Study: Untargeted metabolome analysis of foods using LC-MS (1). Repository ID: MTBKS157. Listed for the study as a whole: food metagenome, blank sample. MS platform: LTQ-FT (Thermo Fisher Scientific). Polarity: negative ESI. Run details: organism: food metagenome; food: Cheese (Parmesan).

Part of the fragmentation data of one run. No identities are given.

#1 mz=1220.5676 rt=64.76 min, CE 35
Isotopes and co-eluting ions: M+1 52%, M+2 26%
peak_mz: [402.0723, 494.3796, 553.0455, 576.1216, 581.5505, 597.1736, 913.6132, 929.5371, 967.7126, 1111.6040, 1157.3610, 1161.4924, 1176.6249, 1184.0436, 1188.9988, 1197.9342, 1201.4028, 1202.3840, 1206.3387]
intensity: [3, 3, 5, 5, 3, 82, 59, 63, 4, 6, 8, 18, 100, 10, 21, 11, 4, 6, 15]

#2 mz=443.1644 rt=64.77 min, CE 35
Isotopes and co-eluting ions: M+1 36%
peak_mz: [147.1106, 163.9751, 189.1213, 234.0256, 234.9307, 244.1881, 253.3055, 260.0592, 264.0481, 274.9911, 277.9945, 294.2040, 353.1831, 357.3423, 363.3357, 364.2312, 380.7189, 383.3358, 385.3628, 397.1490, 398.2578, 399.2296, 400.0156, 401.0904, 405.1913, 407.0006, 424.3838, 425.2356]
intensity: [24, 63, 11, 8, 7, 7, 6, 13, 7, 7, 100, 11, 10, 8, 29, 13, 7, 10, 10, 7, 27, 29, 13, 10, 33, 50, 16, 15]

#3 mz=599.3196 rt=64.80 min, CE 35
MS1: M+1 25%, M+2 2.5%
peak_mz: [223.0527, 241.0059, 283.2929, 284.1270, 315.1759, 333.1837, 419.3058, 538.5685, 553.0263, 554.3173, 563.1440, 564.0394, 581.3714]
intensity: [2, 30, 100, 1, 27, 4, 38, 1, 1, 1, 2, 1, 3]

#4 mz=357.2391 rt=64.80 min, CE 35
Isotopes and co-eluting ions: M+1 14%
peak_mz: [129.9724, 164.0416, 182.1718, 199.1293, 208.0504, 217.0928, 226.0946, 243.2747, 277.0635, 295.3452, 297.2028, 311.1206, 313.3279, 315.9326, 339.2374, 341.7862]
intensity: [100, 2, 2, 12, 15, 1, 75, 7, 1, 2, 2, 5, 22, 1, 27, 3]

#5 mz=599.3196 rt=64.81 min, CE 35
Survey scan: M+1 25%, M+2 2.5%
peak_mz: [223.0045, 240.9756, 242.0963, 283.3231, 315.0893, 316.1577, 333.0085, 419.3640, 420.2859, 582.4916]
intensity: [2, 34, 1, 100, 40, 5, 1, 49, 9, 1]

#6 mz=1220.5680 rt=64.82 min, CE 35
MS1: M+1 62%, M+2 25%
peak_mz: [597.4371, 913.8457, 929.5664, 1091.6069, 1176.4622]
intensity: [35, 17, 100, 11, 14]

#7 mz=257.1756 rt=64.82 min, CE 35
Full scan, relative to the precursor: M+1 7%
peak_mz: [81.1177, 82.9524, 101.1136, 114.9333, 137.1372, 139.0772, 145.0610, 151.0942, 167.0328, 175.0062, 177.1248, 183.2107, 195.0170, 197.2137, 211.1417, 213.1790, 214.9381, 221.1355, 239.1587, 241.1421, 243.0246]
intensity: [1, 2, 2, 2, 1, 47, 5, 2, 2, 1, 2, 5, 3, 3, 14, 21, 1, 8, 100, 26, 1]

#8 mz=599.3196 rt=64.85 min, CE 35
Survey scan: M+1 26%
peak_mz: [223.0453, 241.0749, 315.0757, 332.9536, 419.2251, 419.9827, 424.6829, 435.8687, 437.3695, 451.2870, 468.0404, 495.2761, 503.2673, 508.6651, 511.4095, 519.2940, 531.2336, 537.2271, 538.4142, 540.5240, 563.4445, 564.2239, 581.2418, 585.2363]
intensity: [12, 96, 79, 6, 100, 1, 2, 2, 9, 1, 1, 1, 2, 1, 3, 2, 2, 2, 2, 2, 1, 2, 7, 2]

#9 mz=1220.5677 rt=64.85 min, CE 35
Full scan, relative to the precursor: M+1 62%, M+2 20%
peak_mz: [460.2050, 494.1617, 517.3063, 553.4457, 597.3016, 911.6350, 913.5232, 929.4606, 935.7382, 1158.2891, 1176.0802, 1176.8212, 1197.7913]
intensity: [1, 2, 4, 2, 26, 1, 10, 100, 3, 3, 10, 19, 2]

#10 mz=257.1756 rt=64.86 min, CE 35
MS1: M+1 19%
peak_mz: [82.9594, 101.0054, 114.9276, 139.0681, 151.0626, 157.1172, 163.1639, 169.0741, 170.9096, 177.0563, 178.9809, 183.0847, 195.2121, 203.0687, 211.1608, 213.1413, 219.8409, 221.0402, 229.2217, 237.0772, 239.2203, 241.1380, 241.8909]
intensity: [1, 4, 1, 63, 2, 2, 1, 2, 1, 3, 1, 4, 6, 2, 9, 20, 2, 10, 6, 3, 100, 13, 1]

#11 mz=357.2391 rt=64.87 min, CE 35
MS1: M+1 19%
peak_mz: [129.9812, 130.9768, 199.1986, 200.2262, 208.1337, 209.1462, 226.1318, 227.2025, 228.2326, 243.3019, 244.2483, 278.2370, 286.1251, 295.2249, 300.2926, 301.3100, 312.1090, 313.3369, 314.2459, 315.1662, 321.3839, 339.2504, 340.3455, 343.1175]
intensity: [100, 14, 6, 1, 13, 10, 61, 20, 1, 5, 4, 2, 1, 2, 1, 3, 2, 13, 7, 3, 1, 6, 10, 3]

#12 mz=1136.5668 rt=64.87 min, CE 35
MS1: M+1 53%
peak_mz: [348.0712, 413.4534, 495.4311, 560.3369, 562.6600, 577.4203, 648.4191, 657.5977, 675.1940, 760.5726, 848.6957, 874.5226, 892.5332, 894.9690, 951.6024, 971.7365, 989.2822, 1005.1213, 1007.5653, 1009.4209, 1013.7473, 1064.6365, 1092.7601, 1100.1345, 1117.0455, 1118.4321]
intensity: [1, 3, 14, 1, 3, 2, 2, 2, 1, 2, 1, 1, 25, 1, 5, 3, 2, 2, 100, 2, 1, 2, 4, 1, 4, 34]

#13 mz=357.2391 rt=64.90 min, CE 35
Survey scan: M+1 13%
peak_mz: [130.0710, 131.0637, 182.0364, 183.0448, 200.1779, 208.1563, 209.1888, 216.0054, 226.1321, 227.1935, 243.1399, 244.3001, 269.9415, 313.2433, 314.2839, 339.2951, 340.3840, 341.2031, 343.1174]
intensity: [100, 21, 3, 2, 5, 20, 8, 2, 78, 18, 8, 2, 1, 22, 12, 11, 9, 2, 11]

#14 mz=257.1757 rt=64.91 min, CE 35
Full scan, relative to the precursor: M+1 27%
peak_mz: [82.9649, 85.0233, 92.8932, 107.8497, 115.1182, 139.0944, 183.1576, 185.2302, 186.9818, 193.1524, 195.1825, 197.2441, 199.1577, 202.9212, 211.1468, 213.1989, 221.0382, 229.2573, 239.2401, 241.2812, 242.9158]
intensity: [2, 1, 1, 1, 2, 49, 5, 1, 1, 2, 9, 3, 2, 2, 9, 26, 11, 1, 100, 8, 2]

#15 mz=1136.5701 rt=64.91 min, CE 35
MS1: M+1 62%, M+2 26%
peak_mz: [358.0441, 415.4290, 461.5301, 495.4647, 524.5417, 560.2952, 625.7266, 632.5975, 648.2651, 666.4744, 675.4777, 874.6902, 892.3752, 934.8099, 951.0983, 1007.6710, 1030.5386, 1048.6310, 1074.2462, 1092.8455, 1118.5222]
intensity: [1, 1, 2, 6, 2, 2, 7, 3, 7, 1, 2, 1, 24, 1, 6, 100, 2, 2, 3, 4, 27]

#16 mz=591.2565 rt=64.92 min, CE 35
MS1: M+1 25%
peak_mz: [252.1174, 348.2271, 366.3771, 450.3610, 457.2059, 476.2943, 545.0845, 547.4079, 555.5483, 561.3286, 572.2429, 573.2466]
intensity: [5, 5, 3, 1, 1, 100, 1, 2, 3, 2, 2, 2]

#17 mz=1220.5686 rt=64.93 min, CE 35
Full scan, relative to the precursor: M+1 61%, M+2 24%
peak_mz: [382.0775, 553.3834, 597.1782, 626.7102, 789.3217, 854.5228, 929.3904, 930.4120, 1056.8578, 1128.8820, 1162.5983, 1176.7255, 1177.8687, 1202.8528]
intensity: [3, 39, 56, 4, 3, 3, 100, 70, 8, 7, 5, 55, 17, 8]

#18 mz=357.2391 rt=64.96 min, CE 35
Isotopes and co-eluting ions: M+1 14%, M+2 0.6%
peak_mz: [129.9906, 131.0301, 182.2003, 199.0955, 200.1145, 208.1407, 209.2674, 210.0960, 225.1540, 226.1659, 227.1198, 243.1606, 244.2429, 287.0502, 296.2814, 312.2130, 313.2598, 314.2904, 321.7700, 339.3347, 340.2858, 341.3850, 343.0548]
intensity: [100, 10, 3, 13, 4, 33, 7, 2, 1, 69, 19, 7, 1, 2, 1, 2, 26, 10, 3, 8, 10, 1, 8]

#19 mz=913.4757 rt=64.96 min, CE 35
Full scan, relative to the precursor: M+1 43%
peak_mz: [290.1076, 409.2559, 467.5591, 495.1905, 556.6434, 615.0494, 622.5376, 759.6412, 777.5306, 828.0039, 867.2210, 868.7657, 869.8085, 877.0562, 877.7432, 895.2457]
intensity: [100, 6, 5, 6, 21, 4, 6, 7, 5, 8, 7, 11, 9, 2, 9, 18]

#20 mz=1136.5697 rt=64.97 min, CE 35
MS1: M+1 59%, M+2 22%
peak_mz: [328.3455, 330.0728, 348.2244, 495.2328, 562.4042, 577.7626, 592.4969, 646.4393, 648.4723, 657.4728, 666.0568, 830.7190, 874.7078, 892.4783, 909.4651, 933.6165, 945.4685, 951.5773, 1007.4916, 1064.8207, 1074.5308, 1092.7473, 1100.2351, 1100.8444, 1113.7395, 1118.5331]
intensity: [1, 1, 7, 4, 2, 2, 2, 1, 3, 1, 2, 2, 1, 22, 2, 2, 3, 2, 100, 2, 3, 2, 1, 1, 2, 31]

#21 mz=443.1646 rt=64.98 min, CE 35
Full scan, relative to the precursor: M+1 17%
peak_mz: [146.8412, 164.0505, 186.1017, 200.9002, 212.0711, 229.1766, 230.1463, 260.0362, 277.2379, 278.1848, 295.0797, 307.2288, 327.1747, 353.2644, 357.3291, 363.2522, 375.2153, 381.2351, 382.1933, 397.2734, 399.2740, 401.0503, 404.2021, 406.0668, 407.3224, 408.0384, 424.3821, 425.3338]
intensity: [10, 59, 9, 4, 14, 7, 13, 18, 12, 100, 16, 6, 3, 4, 7, 11, 7, 37, 5, 4, 40, 6, 5, 5, 10, 4, 11, 25]

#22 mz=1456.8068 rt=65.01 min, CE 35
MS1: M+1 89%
peak_mz: [1368.7064, 1412.7043]
intensity: [24, 100]

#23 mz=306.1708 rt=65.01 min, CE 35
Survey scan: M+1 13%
peak_mz: [106.9145, 118.8793, 146.9207, 154.0393, 163.0768, 164.0530, 180.0615, 200.0691, 206.0306, 262.2228, 270.0520, 288.2771]
intensity: [3, 1, 2, 1, 4, 33, 100, 2, 93, 14, 2, 4]

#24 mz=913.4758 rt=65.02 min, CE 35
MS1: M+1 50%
peak_mz: [290.1660, 406.2205, 481.3801, 532.7184, 536.2108, 545.3829, 622.4948, 707.4395, 761.8203, 781.4775, 815.5435, 844.7869, 849.4308, 851.1937, 852.3365, 853.3148, 858.1844, 867.0139, 895.4294, 896.4806]
intensity: [100, 7, 4, 2, 11, 2, 7, 5, 5, 3, 12, 11, 23, 5, 4, 13, 6, 12, 5, 9]

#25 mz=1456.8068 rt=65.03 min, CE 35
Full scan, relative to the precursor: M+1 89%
peak_mz: [1368.7440, 1369.7024, 1394.7395, 1412.7130, 1413.7722]
intensity: [21, 19, 1, 100, 75]

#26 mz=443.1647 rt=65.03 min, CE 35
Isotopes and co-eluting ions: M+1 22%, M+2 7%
peak_mz: [147.0006, 164.0385, 212.0350, 230.1320, 234.1531, 251.1959, 260.2527, 277.2711, 278.0865, 289.3083, 295.3011, 307.0499, 335.3067, 337.3384, 353.3871, 355.2707, 357.1298, 363.2853, 364.2245, 381.3015, 382.2579, 397.1245, 398.3659, 399.2880, 406.1953, 407.0932, 408.0903, 425.3844]
intensity: [14, 53, 9, 32, 5, 4, 37, 6, 100, 4, 16, 5, 6, 6, 9, 6, 10, 8, 5, 41, 4, 8, 9, 14, 9, 15, 4, 14]

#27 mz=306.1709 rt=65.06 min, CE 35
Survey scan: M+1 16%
peak_mz: [146.8425, 154.0855, 163.0197, 164.0226, 179.9968, 200.1749, 206.0616, 262.2933, 269.8347, 278.2391, 288.1159]
intensity: [1, 1, 4, 17, 100, 1, 50, 10, 1, 2, 3]

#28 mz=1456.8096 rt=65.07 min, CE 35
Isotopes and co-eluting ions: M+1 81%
peak_mz: [1368.7882, 1412.6400, 1434.3473]
intensity: [25, 100, 1]

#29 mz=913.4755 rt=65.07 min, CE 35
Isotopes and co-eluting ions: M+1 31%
peak_mz: [290.1149, 523.9946, 545.2630, 578.4497, 622.6727, 692.2227, 694.3997, 754.7047, 781.5334, 823.3536, 854.6229, 866.7775, 870.1066, 871.9704, 885.7565, 898.3754]
intensity: [100, 4, 16, 2, 8, 4, 6, 4, 3, 12, 5, 16, 3, 5, 5, 9]

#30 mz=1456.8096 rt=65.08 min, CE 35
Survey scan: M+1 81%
peak_mz: [1237.7146, 1368.7200, 1369.7874, 1395.6550, 1412.7402, 1413.7223]
intensity: [2, 22, 20, 2, 100, 82]

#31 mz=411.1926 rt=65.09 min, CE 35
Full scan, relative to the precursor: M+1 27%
peak_mz: [147.0358, 164.0668, 165.1201, 228.1671, 230.1213, 231.1585, 245.2827, 246.2092, 263.2423, 281.0185, 289.0098, 294.0947, 297.2230, 307.1664, 313.0209, 315.2307, 325.1407, 349.2817, 353.3085, 354.1338, 365.1628, 367.3144, 375.1826, 376.1942, 392.7354, 393.4640, 394.3675, 395.1713]
intensity: [12, 100, 3, 22, 3, 2, 14, 17, 7, 2, 2, 26, 8, 2, 3, 2, 2, 46, 3, 2, 4, 24, 7, 3, 2, 12, 2, 2]

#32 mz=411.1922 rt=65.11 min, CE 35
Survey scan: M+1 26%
peak_mz: [141.1752, 146.9156, 164.0171, 165.0327, 202.2170, 227.2600, 228.1276, 230.2078, 245.2056, 246.1128, 257.1333, 263.1362, 275.1726, 276.2870, 294.1533, 331.3616, 332.3351, 349.3254, 351.1478, 353.3048, 357.3264, 365.2172, 367.2774, 368.1140, 368.9343, 375.2345, 376.0648, 393.1668]
intensity: [2, 18, 100, 4, 2, 2, 22, 4, 13, 25, 2, 10, 2, 2, 20, 3, 2, 39, 2, 3, 2, 5, 8, 2, 3, 3, 2, 8]

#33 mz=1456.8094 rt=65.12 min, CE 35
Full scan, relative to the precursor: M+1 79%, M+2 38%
peak_mz: [1237.6174, 1368.8115, 1412.1501, 1412.7751]
intensity: [1, 25, 9, 100]

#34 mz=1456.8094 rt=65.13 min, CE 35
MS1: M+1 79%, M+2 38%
peak_mz: [1237.5881, 1238.7485, 1368.7043, 1369.7180, 1395.9944, 1412.7076, 1413.7112, 1439.3248]
intensity: [2, 2, 16, 27, 1, 67, 100, 1]

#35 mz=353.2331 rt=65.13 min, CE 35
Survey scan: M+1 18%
peak_mz: [115.0315, 163.1043, 167.1593, 182.9649, 201.2025, 209.1136, 219.2096, 243.1945, 251.1139, 253.2170, 255.2530, 263.2440, 265.1682, 267.1993, 273.3149, 291.3625, 293.1648, 297.2606, 299.2643, 308.7285, 309.3340, 313.0051, 315.1024, 315.8907, 317.2534, 333.1702, 335.3548, 337.3055]
intensity: [5, 1, 1, 1, 4, 2, 4, 1, 1, 2, 25, 1, 3, 1, 17, 3, 3, 2, 14, 7, 20, 1, 3, 3, 48, 1, 100, 3]

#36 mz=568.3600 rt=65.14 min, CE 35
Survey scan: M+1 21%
peak_mz: [308.1414, 317.1005, 333.0862, 376.1411, 436.1719, 438.2099, 464.3844, 471.1611, 474.0619, 495.9977, 505.3557, 508.3334, 508.9471, 521.9297, 530.0972, 532.2133, 547.6375, 550.0421]
intensity: [1, 1, 1, 1, 1, 1, 1, 1, 1, 2, 1, 100, 1, 2, 1, 13, 1, 4]

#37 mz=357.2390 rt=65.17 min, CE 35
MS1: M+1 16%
peak_mz: [130.0242, 199.2348, 208.1829, 213.0857, 226.0880, 227.2263, 243.1581, 255.2011, 271.1896, 295.1292, 297.0935, 311.0392, 313.2749, 321.1194, 339.3470, 340.4130, 341.2224, 342.1496]
intensity: [100, 10, 27, 1, 70, 1, 5, 1, 1, 2, 2, 1, 19, 2, 22, 1, 2, 1]

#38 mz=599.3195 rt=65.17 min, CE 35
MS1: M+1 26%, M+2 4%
peak_mz: [222.9812, 241.0242, 242.0958, 283.3289, 315.1909, 316.0972, 333.1599, 419.2838, 420.3594, 437.2523, 438.3423, 564.3665, 581.5081, 582.4133]
intensity: [3, 35, 1, 100, 37, 3, 1, 40, 12, 1, 1, 2, 2, 1]

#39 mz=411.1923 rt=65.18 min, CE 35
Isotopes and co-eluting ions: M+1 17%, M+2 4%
peak_mz: [116.0492, 146.8899, 164.0363, 202.2125, 219.2238, 228.1774, 231.2137, 245.1722, 246.1942, 250.1784, 263.1552, 264.8239, 275.1233, 276.2393, 281.0580, 294.1320, 297.2501, 305.3823, 337.3087, 339.0891, 349.3188, 367.1901, 369.0308, 375.2697, 376.1944, 380.9834, 392.7147, 393.3777]
intensity: [2, 15, 100, 5, 3, 20, 5, 21, 26, 3, 10, 2, 2, 9, 2, 76, 2, 2, 5, 2, 41, 20, 3, 3, 2, 2, 3, 11]

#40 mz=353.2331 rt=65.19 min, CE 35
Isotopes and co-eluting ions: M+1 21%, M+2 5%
peak_mz: [114.9685, 141.0447, 167.1886, 201.2160, 219.2708, 255.2731, 259.1635, 273.3084, 282.9875, 291.3422, 299.2617, 307.3217, 309.2646, 315.0865, 316.2905, 317.2235, 335.2861, 337.2430]
intensity: [7, 2, 4, 2, 3, 14, 3, 21, 2, 3, 14, 3, 12, 2, 1, 34, 100, 7]

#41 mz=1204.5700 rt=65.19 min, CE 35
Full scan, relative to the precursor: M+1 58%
peak_mz: [501.2161, 537.2737, 580.1555, 581.2299, 895.2689, 913.6366, 922.7314, 992.7250, 1160.4897]
intensity: [4, 13, 2, 12, 4, 100, 2, 2, 15]

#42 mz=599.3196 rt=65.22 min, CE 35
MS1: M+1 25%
peak_mz: [222.9150, 240.9810, 315.0632, 333.1233, 334.1497, 419.2817, 434.3132, 437.2928, 481.1302, 511.2413, 527.0945, 529.7079, 537.9429, 540.0292, 554.5982, 563.1234, 581.3714]
intensity: [8, 79, 92, 3, 1, 100, 2, 3, 1, 2, 1, 1, 3, 1, 1, 1, 4]

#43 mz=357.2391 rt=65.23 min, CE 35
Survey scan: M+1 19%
peak_mz: [130.0540, 131.1161, 144.9848, 171.0890, 182.2275, 199.2026, 208.1124, 213.2702, 226.2169, 227.1778, 229.1847, 243.2450, 253.1220, 294.7162, 295.3623, 311.3155, 312.1540, 313.3551, 321.3152, 322.0960, 323.1813, 339.3662, 340.6532, 341.3385]
intensity: [100, 2, 2, 1, 3, 12, 38, 1, 83, 2, 1, 11, 2, 2, 2, 2, 1, 33, 1, 1, 1, 24, 2, 2]

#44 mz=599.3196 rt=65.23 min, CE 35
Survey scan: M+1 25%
peak_mz: [222.9850, 240.9911, 242.0933, 283.3181, 284.2753, 315.1497, 316.0161, 333.1295, 419.3362, 420.3237, 537.2120]
intensity: [4, 32, 1, 100, 18, 37, 3, 3, 39, 9, 1]

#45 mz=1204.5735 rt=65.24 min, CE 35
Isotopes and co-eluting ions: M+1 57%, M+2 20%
peak_mz: [581.1710, 622.3119, 688.1099, 791.3948, 874.8456, 913.4119, 922.8010, 939.6887, 984.6897, 1027.5532, 1049.3915, 1125.9052, 1129.6412, 1140.1702, 1146.1345, 1160.7654, 1186.8870]
intensity: [37, 3, 8, 2, 2, 100, 2, 3, 6, 1, 8, 2, 8, 2, 2, 14, 3]

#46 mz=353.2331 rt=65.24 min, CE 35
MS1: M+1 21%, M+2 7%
peak_mz: [114.9923, 167.1158, 193.1392, 195.2170, 201.1336, 243.2120, 247.1902, 253.1691, 255.1691, 263.3126, 273.2356, 281.0624, 291.3018, 299.3478, 307.0420, 309.2717, 315.0254, 317.2076, 318.0498, 335.2999, 336.2197, 337.3824]
intensity: [6, 1, 1, 1, 2, 1, 1, 1, 9, 1, 19, 1, 3, 9, 2, 21, 2, 39, 1, 100, 1, 6]

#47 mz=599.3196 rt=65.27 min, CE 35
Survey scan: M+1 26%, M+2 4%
peak_mz: [223.1028, 241.0228, 283.3147, 315.1736, 333.1860, 419.3630, 437.3586, 540.6755, 555.2723, 581.2473]
intensity: [3, 28, 100, 34, 2, 38, 2, 1, 1, 3]

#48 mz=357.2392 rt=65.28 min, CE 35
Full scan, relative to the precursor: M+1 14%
peak_mz: [130.0647, 169.1089, 182.1902, 199.2335, 208.1813, 226.1059, 243.1850, 271.1192, 285.2303, 295.2143, 297.2955, 311.1692, 312.1400, 313.3816, 323.3248, 338.6537, 339.3979, 340.3626, 341.3224]
intensity: [100, 1, 1, 15, 31, 75, 9, 1, 1, 2, 1, 3, 1, 30, 1, 6, 22, 2, 3]

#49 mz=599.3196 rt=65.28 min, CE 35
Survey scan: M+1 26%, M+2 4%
peak_mz: [223.0763, 241.1116, 242.1672, 283.3292, 284.3308, 315.0912, 316.0783, 333.2801, 419.3309, 420.3348, 581.3987]
intensity: [3, 32, 2, 100, 24, 41, 3, 2, 43, 7, 1]

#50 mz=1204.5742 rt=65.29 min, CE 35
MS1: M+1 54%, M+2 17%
peak_mz: [511.3322, 581.1140, 622.7587, 790.1877, 871.6736, 913.4236, 944.8413, 976.4280, 1005.8020, 1074.7070, 1109.5940, 1112.3749, 1145.7334, 1160.5858, 1182.6794]
intensity: [1, 26, 5, 1, 4, 100, 2, 6, 2, 1, 11, 4, 2, 21, 2]

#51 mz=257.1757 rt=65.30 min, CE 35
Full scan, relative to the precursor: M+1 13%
peak_mz: [82.9348, 98.9198, 100.9795, 114.9836, 139.0135, 141.0681, 144.9795, 183.1205, 195.1772, 197.1901, 211.2292, 213.1668, 221.1267, 239.1387, 241.1233]
intensity: [3, 2, 4, 2, 14, 3, 5, 2, 4, 1, 4, 8, 9, 100, 6]
